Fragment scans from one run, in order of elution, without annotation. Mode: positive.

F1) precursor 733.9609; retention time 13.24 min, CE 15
m/z|int
122.9241|0.768
242.9254|0.628
381.2258|1.000
574.4535|0.807
604.9717|0.600
649.2580|0.855
682.1334|0.779
691.7682|0.973
697.7589|0.648
699.7112|0.641
711.8054|0.635
712.2252|0.738
713.2012|0.731
714.1052|0.738
714.6743|0.897
715.0215|0.655
722.7894|0.648
724.0032|0.635
725.1743|0.683
726.0396|0.738
726.1159|0.731
727.3153|0.704

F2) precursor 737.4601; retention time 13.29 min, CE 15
m/z|int
457.8902|0.239
536.7545|0.267
611.5269|0.392
659.0506|0.794
660.8864|0.230
671.0160|0.246
693.0557|0.271
699.7755|0.271
710.7277|0.274
715.4261|0.251
719.2439|0.354
722.3406|0.338
722.6862|0.249
723.4482|0.262
726.1453|0.382
730.5893|0.219
731.0813|0.228
732.0251|0.354
732.5546|0.548
733.8515|0.324
735.8304|0.208
737.4566|1.000

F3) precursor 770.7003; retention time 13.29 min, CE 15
m/z|int
574.3479|0.597
583.5568|0.416
595.0377|0.676
645.4765|0.444
722.5516|0.392
732.4487|0.348
738.1292|0.594
744.4592|0.556
746.2521|0.502
747.2529|0.335
750.3568|0.451
754.3589|0.512
761.7894|0.324
762.1223|0.386
762.2243|0.386
762.6119|0.567
762.7507|0.703
762.8092|1.000
764.2560|0.379
765.4906|0.437
767.4371|0.744
768.9343|0.461

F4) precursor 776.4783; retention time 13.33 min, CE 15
m/z|int
482.3038|0.270
506.9121|0.410
507.8673|0.239
625.0422|0.254
654.5783|0.289
747.1323|0.385
749.9518|0.256
752.3143|0.308
752.8176|0.376
752.8530|0.283
762.8687|0.254
763.4177|0.281
766.0923|0.266
766.3586|0.306
766.7354|1.000
768.6631|0.250
769.3748|0.370
769.9190|0.335
770.2684|0.380
770.7065|0.277
770.9243|0.395
776.4758|0.506

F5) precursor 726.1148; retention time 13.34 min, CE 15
m/z|int
444.0993|0.732
625.6480|0.356
639.2295|0.391
650.3987|0.375
659.3974|0.356
663.4100|0.391
703.5326|0.490
705.1537|0.483
707.8347|0.406
712.0098|0.360
713.3726|0.624
713.4325|0.735
715.1470|0.410
715.2880|0.540
716.3376|0.494
716.5894|1.000
717.3149|0.540
717.7687|0.667
720.1744|0.647
720.4557|0.820
721.0941|0.498
722.9922|0.678

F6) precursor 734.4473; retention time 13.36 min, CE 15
m/z|int
122.9249|0.638
242.9268|1.000
258.8988|0.605
394.8755|0.451
680.9520|0.497
688.0538|0.716
695.9373|0.469
705.8892|0.450
708.4532|0.685
710.3488|0.556
717.3561|0.553
719.3215|0.735
720.0159|0.606
720.2563|0.488
723.6564|0.469
724.2379|0.694
727.2043|0.494
728.2144|0.543
728.7413|0.481
728.9666|0.697
731.0541|0.547
732.8251|0.666

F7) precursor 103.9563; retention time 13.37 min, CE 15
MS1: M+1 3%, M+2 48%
m/z|int
62.6710|0.695
94.5958|1.000

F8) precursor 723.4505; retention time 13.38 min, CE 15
m/z|int
561.9299|0.486
577.5273|0.349
611.1151|0.603
696.1440|0.385
701.0412|0.388
705.4389|0.624
707.4263|0.354
707.9393|0.339
710.0694|0.396
710.9650|0.360
711.6075|0.378
715.2269|0.846
717.5417|0.347
717.8321|0.642
718.1475|0.598
718.9725|0.411
719.0015|0.347
719.3871|0.358
721.0716|0.442
721.6132|0.437
721.7628|0.342
723.4510|1.000

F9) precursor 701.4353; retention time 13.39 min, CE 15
m/z|int
158.9638|0.729
226.9501|0.874
452.4828|0.672
487.2918|0.538
661.1652|0.883
665.1161|0.802
666.1651|0.522
676.9183|0.605
679.9639|0.591
680.3591|0.608
682.1058|0.535
686.2491|0.717
688.5339|0.952
691.2709|0.611
691.5915|0.571
694.5345|1.000
694.8248|0.648
696.1896|0.563
697.2523|0.790
697.4418|0.717
699.1514|0.668
699.6251|0.846

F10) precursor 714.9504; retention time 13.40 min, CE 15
m/z|int
242.9252|0.320
518.9219|0.502
663.2917|0.321
673.1950|0.475
675.0903|0.465
686.7086|0.396
694.8351|0.308
697.2103|0.336
699.4454|0.523
700.0905|0.330
700.3188|0.357
702.9395|0.357
703.0913|0.327
705.9968|0.381
707.0615|0.366
708.3410|0.314
708.5408|0.314
708.6984|0.314
709.3288|0.534
710.3380|0.372
710.4459|1.000
713.3283|0.848

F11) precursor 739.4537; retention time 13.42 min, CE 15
m/z|int
687.3687|0.334
709.2579|0.353
715.2421|0.393
715.9833|0.429
716.3638|0.386
730.9703|0.485
731.7031|0.340
731.9094|0.317
732.3214|0.369
732.5425|0.313
733.1353|0.307
733.4535|0.432
733.6294|0.510
735.2079|0.343
735.4595|0.357
737.7359|0.372
739.4456|1.000

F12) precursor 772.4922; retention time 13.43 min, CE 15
m/z|int
89.0598|0.288
133.0868|0.324
751.1877|0.304
753.4730|0.349
754.4612|0.247
762.5640|0.278
763.1191|0.259
763.3543|0.398
763.5961|0.313
764.2692|0.292
765.3781|0.568
765.7296|0.309
766.7729|0.391
772.4811|1.000
772.5005|0.682

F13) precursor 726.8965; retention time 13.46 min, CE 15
m/z|int
87.0450|0.457
89.0601|0.898
101.0599|0.367
133.0871|1.000
213.1113|0.383
408.2657|0.441
516.4344|0.358
543.4996|0.363
623.7399|0.450
627.2040|0.392
635.5839|0.359
656.9740|0.457
689.4198|0.374
692.7830|0.356
695.4284|0.388
698.3340|0.459
700.1741|0.531
710.4318|0.666
717.8068|0.414
718.8492|0.484
719.0572|0.399
720.7715|0.372

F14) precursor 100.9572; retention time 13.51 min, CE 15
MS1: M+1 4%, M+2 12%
m/z|int
60.4458|1.000
68.6566|0.103

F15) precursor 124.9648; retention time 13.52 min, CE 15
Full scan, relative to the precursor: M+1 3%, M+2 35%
m/z|int
52.2365|1.000
54.0552|0.694
55.9082|0.509
65.2980|0.811
75.4173|0.453
109.7441|0.283
111.2839|0.453

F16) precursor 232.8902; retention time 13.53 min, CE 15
m/z|int
71.9286|0.124
98.9080|1.000
103.0299|0.233
118.0695|0.155
132.9022|0.225
133.9027|0.310
135.0223|0.178
136.8966|0.132
146.0737|0.139
150.9121|0.694
150.9181|0.186
151.8645|0.217
152.8985|0.153
152.9029|0.449
154.0726|0.147
168.9567|0.147
169.8643|0.124
170.9187|0.450
179.0842|0.178
191.9353|0.178
208.8429|0.171
226.8342|0.186

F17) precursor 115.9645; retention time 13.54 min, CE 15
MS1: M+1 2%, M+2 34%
m/z|int
80.1134|1.000

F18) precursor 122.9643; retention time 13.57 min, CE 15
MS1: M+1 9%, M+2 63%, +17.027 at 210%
m/z|int
58.5812|0.969
62.7268|1.000
80.6671|0.884
81.1024|0.884
84.9596|0.875
115.8662|0.589

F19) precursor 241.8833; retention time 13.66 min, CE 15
m/z|int
93.0451|0.352
93.9338|0.407
99.9494|0.352
112.8967|0.406
114.9579|0.407
127.9583|0.389
132.0815|0.704
139.1629|0.611
140.8776|0.370
144.8720|0.352
144.9060|0.537
146.9229|0.481
152.9121|0.519
156.8691|0.370
156.8910|0.368
157.8725|1.000
160.9856|0.426
171.1515|0.685
172.8599|0.796
194.9132|0.444
204.8366|0.611
219.7981|0.519

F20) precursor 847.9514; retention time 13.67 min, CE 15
m/z|int
73.0304|0.484
84.0807|0.548
86.0960|0.436
147.0435|0.548
170.1038|0.645
213.1255|0.452
301.1488|0.677
331.1536|0.484
481.2646|0.968
487.2368|0.564
527.3399|0.726
590.9498|1.000
633.4365|0.500
657.5374|0.774
667.5077|0.468
697.2100|0.468
701.3720|0.677
741.3350|0.581
767.3549|0.758
780.1359|0.645
791.3876|0.516
809.7428|0.468

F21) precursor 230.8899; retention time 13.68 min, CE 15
m/z|int
80.0496|0.147
81.0037|0.168
126.9148|0.116
128.9434|0.079
130.9123|0.116
132.9051|1.000
149.9221|0.089
150.9134|0.595
151.0820|0.126
151.9078|0.095
152.9004|0.423
152.9129|0.084
162.0547|0.079
168.9256|0.084
169.9128|0.137
173.8969|0.079
174.1242|0.111
174.8598|0.116
190.9472|0.242
191.9420|0.211
193.9242|0.111
202.0766|0.121

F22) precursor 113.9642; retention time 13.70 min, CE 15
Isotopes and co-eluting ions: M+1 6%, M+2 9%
m/z|int
59.0772|1.000
63.9557|0.305
66.9752|0.254
72.9576|0.288
95.1319|0.601
97.8805|0.626
99.9374|0.627
103.9270|0.407
104.9119|0.237

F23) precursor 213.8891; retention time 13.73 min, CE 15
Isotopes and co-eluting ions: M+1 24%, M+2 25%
m/z|int
56.9430|0.266
80.9589|0.344
92.9009|0.310
94.9001|0.281
96.9615|0.353
97.9354|0.297
97.9696|0.359
101.9434|0.453
112.9548|0.358
113.9646|0.328
118.9197|0.406
123.9129|0.250
128.0633|0.594
133.9288|1.000
134.9531|0.297
140.8880|0.438
156.0343|0.234
156.8909|0.278
172.0849|0.312
172.8627|0.328
189.0697|0.234

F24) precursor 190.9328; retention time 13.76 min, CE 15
m/z|int
55.9215|0.234
66.8905|0.351
69.9440|0.266
80.9457|0.223
90.9939|0.359
92.1148|0.234
93.9360|0.255
108.9606|0.197
112.9570|0.234
117.0396|0.478
122.1155|1.000
132.1329|0.170
133.0112|0.500
135.0467|0.340
136.8520|0.255
150.9141|0.192
151.0901|0.192
156.8336|0.231
159.9378|0.660
168.9843|0.287
169.0763|0.266
173.9254|0.202

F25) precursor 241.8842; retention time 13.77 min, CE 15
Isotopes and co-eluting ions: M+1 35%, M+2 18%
m/z|int
69.9513|0.424
75.9457|0.902
85.9464|0.412
109.0770|0.383
112.9571|0.363
117.9727|0.373
130.9574|0.353
132.9055|0.529
133.9116|0.373
134.9418|0.588
135.9027|0.431
144.8700|0.378
145.9027|0.412
155.0730|0.529
156.8611|1.000
171.9323|0.529
172.8627|0.353
173.1243|0.510
186.9408|0.902
199.9086|0.510
203.8233|0.350
233.8373|0.353

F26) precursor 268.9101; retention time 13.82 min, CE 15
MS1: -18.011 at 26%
m/z|int
96.9293|0.749
116.9409|0.480
132.9059|0.565
144.8717|0.466
149.9130|0.404
150.9160|1.000
152.1936|0.382
155.8624|0.396
156.8883|0.495
160.8983|0.918
161.1979|0.862
169.8703|0.650
171.8757|0.438
173.8681|0.862
187.8794|0.537
192.8699|0.876
200.9132|0.410
210.8800|0.664
225.8884|0.424
231.1387|0.382
233.8342|0.410
247.7903|0.382

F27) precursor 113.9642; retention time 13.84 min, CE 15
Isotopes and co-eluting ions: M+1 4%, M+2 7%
m/z|int
61.0280|1.000
82.0776|0.389
82.9405|0.583
108.0000|0.500

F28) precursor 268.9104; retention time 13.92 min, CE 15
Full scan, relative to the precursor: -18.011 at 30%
m/z|int
73.0723|0.196
81.0011|0.253
97.0648|0.271
105.0705|0.177
121.8645|0.158
127.8620|0.152
132.9053|0.304
139.8651|0.195
140.8732|0.715
155.8590|0.329
165.9848|1.000
167.8793|0.538
174.8997|0.386
184.8627|0.392
184.9399|0.240
195.8800|0.253
201.9150|0.189
212.8748|0.234
218.8199|0.171
231.8264|0.165
255.1707|0.196
263.7966|0.323

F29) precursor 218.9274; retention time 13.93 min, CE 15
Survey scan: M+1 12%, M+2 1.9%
m/z|int
55.9344|0.385
72.9365|0.365
76.8762|0.300
77.0403|0.539
106.9748|0.308
113.9068|0.346
120.9534|0.750
122.9476|1.000
132.9046|0.711
134.9618|0.481
138.0360|0.365
138.9645|0.577
143.1146|0.346
143.8612|0.289
144.0748|0.365
150.9126|0.404
161.8725|0.308
162.9112|0.500
165.0651|0.308
192.8696|0.789
206.1042|0.635
210.7749|0.308

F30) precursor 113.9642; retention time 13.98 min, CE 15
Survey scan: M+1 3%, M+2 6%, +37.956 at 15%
m/z|int
51.9099|0.227
57.0737|0.545
83.1055|0.212
88.1114|1.000
91.0022|0.394
95.1003|0.591
97.0059|0.227
112.0091|0.727

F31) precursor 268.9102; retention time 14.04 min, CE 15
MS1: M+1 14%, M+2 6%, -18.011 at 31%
m/z|int
71.9284|0.286
72.9382|1.000
74.9529|0.295
100.9542|0.390
128.8737|0.315
128.8925|0.400
132.9031|0.430
133.9120|0.428
134.0960|0.352
141.9535|0.619
147.8895|0.667
150.9182|0.575
156.8910|0.294
166.9285|0.257
173.8686|0.495
175.0573|0.267
196.9880|0.286
210.8773|0.305
210.9102|0.371
214.8519|0.286
264.8001|0.581
264.9784|0.276

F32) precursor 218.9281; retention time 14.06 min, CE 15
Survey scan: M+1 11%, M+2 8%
m/z|int
65.0395|0.333
72.9382|0.428
84.9597|0.292
90.9301|1.000
90.9491|0.438
90.9755|0.583
111.8950|0.438
115.0549|0.542
118.9162|0.333
120.9519|0.917
138.9440|0.495
140.9529|0.458
141.0580|0.333
150.9155|0.667
198.8862|0.292
202.0782|0.292
202.8411|0.521
205.1047|0.812
209.8708|0.646
216.2760|0.417

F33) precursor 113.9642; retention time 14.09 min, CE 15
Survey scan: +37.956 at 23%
m/z|int
56.0758|0.359
57.1553|0.315
61.2814|0.593
63.3437|0.259
65.1594|0.440
73.7356|0.333
79.0313|0.277
80.6132|0.288
85.1894|0.482
87.9427|0.497
90.3997|0.259
92.3061|0.945
100.2850|1.000
103.2651|0.277
110.7007|0.778
112.3317|0.278

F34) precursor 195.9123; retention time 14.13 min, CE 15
m/z|int
72.9372|0.717
83.9555|0.300
95.0226|0.233
96.9605|0.267
97.9688|0.317
98.9640|0.650
113.9637|0.283
116.9294|0.433
117.9324|1.000
136.9081|0.850
150.9175|0.517

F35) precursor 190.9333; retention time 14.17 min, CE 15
m/z|int
70.9433|0.389
72.9376|0.389
105.0175|0.389
105.9591|0.325
107.9070|0.426
113.9520|0.315
124.1119|0.370
127.9576|0.444
130.9650|0.407
132.9009|0.460
132.9050|0.547
133.9051|0.481
134.8944|0.833
144.0433|0.537
150.9138|0.926
157.1265|0.407
158.1866|0.981
158.8159|0.481
159.9113|0.481
166.1763|0.593
168.9258|1.000
169.9269|0.519

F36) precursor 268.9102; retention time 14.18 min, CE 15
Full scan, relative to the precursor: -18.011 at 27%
m/z|int
128.8724|0.631
132.9019|0.658
144.8675|0.184
148.9613|0.246
149.9053|0.333
150.9149|0.263
155.8593|1.000
157.8767|0.246
157.9028|0.184
164.8488|0.570
173.8757|0.246
180.8552|0.254
180.8857|0.438
182.8558|0.447
188.8611|0.333
198.9108|0.254
199.8809|0.658
210.8797|0.307
211.0915|0.272
224.8812|0.254
248.2837|0.631
264.8441|0.193

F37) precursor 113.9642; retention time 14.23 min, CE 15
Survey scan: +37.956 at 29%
m/z|int
54.9452|0.577
61.9279|0.649
67.9627|0.722
68.9078|1.000

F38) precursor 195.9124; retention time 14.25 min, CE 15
m/z|int
70.9401|0.161
70.9436|0.500
72.9405|0.241
73.9399|0.242
84.9576|0.255
89.9424|0.500
96.9635|0.468
108.0531|0.484
113.9652|0.339
118.9231|1.000
120.9531|0.258
136.9315|0.287
151.8931|0.226
176.0781|0.323

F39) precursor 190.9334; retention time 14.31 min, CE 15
m/z|int
54.9134|0.158
56.0386|0.327
76.8832|0.208
77.0680|0.327
95.1318|0.346
101.9392|0.238
107.0482|0.227
107.9083|1.000
128.9106|0.168
132.9057|0.861
133.9000|0.197
134.9008|0.297
135.1126|0.238
137.1711|0.218
143.9028|0.236
150.9155|0.634
164.0361|0.287
164.8793|0.416
164.9202|0.188
168.9278|0.594
176.8425|0.287
179.1164|0.228

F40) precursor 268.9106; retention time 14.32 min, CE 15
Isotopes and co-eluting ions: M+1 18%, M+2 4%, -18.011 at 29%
m/z|int
132.9044|1.000
148.9219|0.408
150.9182|0.261
155.8578|0.477
166.9362|0.300
168.8654|0.323
172.8625|0.277
174.8512|0.231
177.8691|0.261
181.8736|0.238
186.8676|0.217
190.8985|0.354
192.8728|0.408
209.8712|0.300
210.8572|0.261
210.8806|0.414
212.9979|0.246
213.8818|0.369
228.8940|0.362
228.9104|0.285
231.9963|0.431
248.7775|0.238

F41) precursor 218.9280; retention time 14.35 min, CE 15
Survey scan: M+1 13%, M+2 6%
m/z|int
74.9362|0.278
115.0542|0.519
120.9528|0.278
130.9099|0.667
132.9052|0.626
133.9121|0.370
134.9212|0.278
138.9615|1.000
147.9128|0.389
149.9057|0.397
149.9130|0.325
150.9149|0.519
158.9035|0.778
178.9070|0.278
204.8714|0.537
206.0992|0.833

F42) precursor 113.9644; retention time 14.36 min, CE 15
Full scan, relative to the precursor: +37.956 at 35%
m/z|int
52.1331|0.354
53.3857|0.223
60.5450|0.200
62.9572|0.223
66.6106|0.253
68.7447|0.584
68.8317|0.427
73.6846|0.253
79.5024|0.386
80.6764|0.213
81.3187|0.280
92.8497|0.280
97.4701|1.000
104.7095|0.200
105.6114|0.520

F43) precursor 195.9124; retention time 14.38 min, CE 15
m/z|int
72.9384|0.198
96.9638|1.000
113.9675|0.519
115.9405|0.384
124.9466|0.397
138.9676|0.466
139.9669|0.288
154.9035|0.205
165.0965|0.205
192.8701|0.260

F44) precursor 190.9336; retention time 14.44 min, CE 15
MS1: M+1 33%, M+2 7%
m/z|int
73.9310|0.094
107.0468|0.143
117.9316|0.232
124.9405|0.129
127.1558|0.143
132.9049|1.000
133.9025|0.183
133.9501|0.107
135.0124|0.094
138.0566|0.098
141.9119|0.107
143.1173|0.080
147.0989|0.080
150.9128|0.143
161.9852|0.116
164.1425|0.103
172.9231|0.094
175.9192|0.129
176.1251|0.094
179.7844|0.085
182.0358|0.111
188.1942|0.085

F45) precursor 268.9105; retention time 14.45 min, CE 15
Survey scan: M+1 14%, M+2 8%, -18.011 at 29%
m/z|int
71.9291|0.283
119.9500|0.220
128.8701|0.196
132.9044|0.504
135.8738|0.213
148.9222|0.331
149.9099|0.590
150.9131|0.219
155.8597|0.409
156.8910|0.527
164.9171|0.409
166.9339|1.000
169.9678|0.173
172.9001|0.213
174.9060|0.291
180.0771|0.260
196.8875|0.225
210.8779|0.850
221.8815|0.205
233.8524|0.189
240.1660|0.244
259.8272|0.417

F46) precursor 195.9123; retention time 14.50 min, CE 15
m/z|int
72.9873|0.372
79.0216|0.535
106.8760|0.791
113.9606|0.372
116.9760|1.000
120.8485|0.647
120.9528|0.907
122.9466|0.372
122.9551|0.576
123.9652|0.604
134.1176|0.372
136.8957|0.442
136.9249|0.395
138.9521|0.349
153.9028|0.349
163.0621|0.372
168.1421|0.535
174.8064|0.558
186.0502|0.558
193.9244|0.484
193.9639|0.558

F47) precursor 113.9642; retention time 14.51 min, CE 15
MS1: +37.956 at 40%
m/z|int
63.8954|1.000
83.2980|0.794
91.0554|0.578

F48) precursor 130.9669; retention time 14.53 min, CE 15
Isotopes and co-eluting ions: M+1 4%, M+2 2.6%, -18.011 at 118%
m/z|int
115.9639|1.000

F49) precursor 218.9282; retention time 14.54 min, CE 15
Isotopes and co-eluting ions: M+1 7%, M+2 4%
m/z|int
84.9601|0.677
90.9455|0.166
96.9595|0.178
111.8973|0.233
128.0624|0.299
133.9108|1.000
133.9142|0.673
136.9244|0.180
136.9291|0.576
144.9019|0.366
149.8729|0.178
151.1090|0.186
156.8883|0.722
158.8861|0.200
166.9256|0.733
168.9195|0.278
199.9401|0.155
206.8738|0.311
215.7931|0.478
215.8735|0.366
217.0907|0.311

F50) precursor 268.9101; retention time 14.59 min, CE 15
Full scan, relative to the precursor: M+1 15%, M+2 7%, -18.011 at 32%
m/z|int
128.8947|0.214
137.9645|0.307
148.0637|0.224
148.9240|0.270
150.9142|0.466
155.9738|0.438
156.8915|0.236
167.9188|0.224
168.9314|0.212
170.8670|0.214
171.8584|0.242
173.8410|0.242
174.8996|0.261
180.8463|0.205
182.9360|0.213
192.8708|1.000
201.8653|0.400
205.8154|0.214
210.8760|0.254
210.8861|0.745
228.8924|0.745
229.8961|0.260

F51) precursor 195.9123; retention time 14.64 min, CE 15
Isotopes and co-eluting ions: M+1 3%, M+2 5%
m/z|int
72.9382|0.279
78.9833|0.262
96.9594|0.475
108.1159|0.639
115.0230|0.558
116.9782|1.000
120.9536|0.869
122.9501|0.372
131.9144|0.361
132.9008|0.606
138.9683|0.295
139.1861|0.328
141.9001|0.262
143.9974|0.377
151.9234|0.279
156.8885|0.312
168.0137|0.295
179.0139|0.803
184.8836|0.312
186.1366|0.279
186.8529|0.279
194.0278|0.343

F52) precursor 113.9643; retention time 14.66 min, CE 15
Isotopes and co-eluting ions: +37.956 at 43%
m/z|int
74.0981|1.000
113.9651|0.581

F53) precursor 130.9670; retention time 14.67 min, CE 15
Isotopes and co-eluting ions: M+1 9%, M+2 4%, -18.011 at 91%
m/z|int
89.9420|0.630
116.0887|1.000

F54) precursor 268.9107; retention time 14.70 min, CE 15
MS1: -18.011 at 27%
m/z|int
99.0304|1.000
111.9837|0.314
128.8719|0.265
132.9003|0.305
132.9054|0.463
137.8719|0.304
149.9068|0.373
153.8644|0.569
166.9301|0.331
178.8971|0.284
182.0544|0.314
182.9361|0.304
188.8358|0.284
192.8725|0.774
208.8942|0.343
210.8812|0.696
212.8759|0.348
231.1595|0.873
250.9010|0.304
251.8440|0.274
256.0669|0.294
258.0450|0.510

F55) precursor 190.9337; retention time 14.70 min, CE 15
m/z|int
71.9300|0.429
72.9357|0.248
88.9547|0.248
90.1079|0.429
96.9644|0.694
107.0504|0.289
108.0528|0.264
110.9264|0.248
113.9647|0.611
115.9662|0.495
116.9072|0.494
130.8986|0.231
130.9071|0.380
132.9030|1.000
132.9076|0.189
133.1043|0.347
133.9055|0.875
150.9107|0.520
150.9147|0.878
171.1489|0.710
171.8166|0.281

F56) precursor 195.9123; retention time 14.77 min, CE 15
m/z|int
72.0784|0.387
78.0419|0.644
92.9046|0.322
95.0138|0.254
98.1107|0.322
109.9168|0.339
117.9327|0.279
130.8699|0.385
133.9088|0.542
135.0862|0.458
138.1617|1.000
138.9652|0.407
139.0068|0.322
140.8932|0.373
140.9588|0.475
142.8795|0.298
153.0195|0.542
157.8898|0.407
174.9864|0.407
177.8171|0.525
186.0662|0.542
188.1397|0.559

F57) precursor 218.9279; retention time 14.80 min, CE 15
m/z|int
83.9578|0.226
115.0506|0.268
115.0543|0.553
131.9195|0.332
132.9016|1.000
133.9120|0.190
134.0353|0.167
135.9283|0.405
136.9338|0.226
141.0124|0.211
147.9446|0.237
151.9240|0.524
157.8735|0.179
162.9406|0.262
189.1213|0.488
193.8776|0.274
194.9094|0.345
211.1530|0.179

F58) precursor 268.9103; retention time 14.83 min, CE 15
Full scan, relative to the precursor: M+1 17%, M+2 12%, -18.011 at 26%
m/z|int
74.0116|0.247
102.9789|0.222
103.9648|0.461
107.9728|0.402
112.1089|0.350
132.9050|0.678
133.0869|0.237
157.0636|0.239
168.8728|0.367
169.8915|0.342
174.9032|0.316
182.9154|0.239
190.9320|0.231
192.8687|0.419
195.9024|0.350
210.8810|0.684
212.8798|0.239
222.1267|0.239
226.2166|0.436
230.8790|0.308
231.7399|1.000
233.9309|0.350

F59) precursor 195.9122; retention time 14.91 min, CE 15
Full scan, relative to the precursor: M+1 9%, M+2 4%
m/z|int
53.9672|0.445
55.9335|0.399
71.1000|0.511
71.8874|0.666
72.9382|0.400
77.0678|0.578
96.8952|0.445
96.9614|0.578
115.8674|0.578
118.0348|0.641
133.1463|0.378
136.0454|0.442
137.9037|0.645
138.1027|0.623
138.9567|1.000
145.1712|0.445
151.9909|0.689
154.9305|0.645
156.0162|0.623
157.8613|0.889
165.0452|0.600
176.9810|0.534

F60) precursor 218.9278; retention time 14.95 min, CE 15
m/z|int
71.9541|0.166
72.9372|0.130
89.0393|0.296
111.8899|0.130
132.9045|1.000
133.9127|0.676
134.9422|0.139
140.9129|0.139
147.9109|0.194
150.9103|0.398
151.9213|0.156
214.8325|0.157

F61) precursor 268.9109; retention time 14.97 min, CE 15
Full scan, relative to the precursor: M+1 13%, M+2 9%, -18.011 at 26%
m/z|int
70.9584|0.533
120.9536|0.389
133.1241|0.378
137.8999|0.400
148.9241|0.344
149.9083|0.378
155.8605|0.443
170.9800|0.522
172.9150|0.433
190.8631|0.422
192.8708|1.000
193.8725|0.467
198.8683|0.333
200.1908|0.333
210.8838|0.844
211.1637|0.556
212.8746|0.933
213.0615|0.511
235.9643|0.444
246.9008|0.344
248.0475|0.355
249.8746|0.355

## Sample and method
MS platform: Waters SYNAPT G2-S
